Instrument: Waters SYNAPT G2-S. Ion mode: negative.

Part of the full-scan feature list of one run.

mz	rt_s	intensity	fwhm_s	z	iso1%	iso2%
313.238	490	4.3e2	12	-	-	-
638.333	491	1.4e3	4	-	-	-
251.129	491	1.2e3	18	1	18	-
353.198	491	3.0e2	11	-	-	-
372.132	492	3.2e2	17	-	-	-
291.198	494	9.5e2	4	-	-	-
524.279	496	2.1e3	5	-	-	-
954.446	496	1.4e3	74	-	-	-
552.311	496	6.7e2	6	-	-	-
956.453	496	4.4e2	20	-	-	-
371.129	497	1.3e3	27	-	-	-
612.332	497	1.2e3	5	-	-	-
792.387	497	5.4e2	7	-	-	-
347.187	497	4.4e2	21	-	-	-
249.114	498	8.8e2	10	-	-	-
299.223	498	6.2e2	5	-	-	-
525.041	498	5.0e2	10	-	-	-
456.092	498	3.0e2	12	-	-	-
544.267	499	2.6e3	5	-	-	-
269.213	499	5.3e2	4	-	-	-
279.233	500	2.8e3	4	-	-	-
373.167	500	2.0e3	29	-	-	-
367.213	500	8.3e2	13	-	-	-
271.228	501	1.7e3	5	1	29	-
388.154	501	3.8e2	4	-	-	-
349.201	501	2.8e2	6	-	-	-
363.216	503	1.5e3	3	-	-	-
233.155	503	1.3e3	5	-	-	-
395.154	503	1.3e3	4	-	-	-
337.239	503	1.0e3	5	-	-	-
484.366	504	4.6e2	6	-	-	-
377.198	504	3.2e2	20	-	-	-
363.182	505	2.2e3	11	1	18	-
422.329	505	1.5e3	4	-	-	-
419.173	507	5.3e2	25	-	-	-
343.228	507	5.0e2	11	-	-	-
557.008	507	4.0e2	57	-	-	-
792.392	507	3.5e2	8	-	-	-
317.213	508	2.6e3	3	-	-	-
793.404	508	2.1e3	61	-	-	-
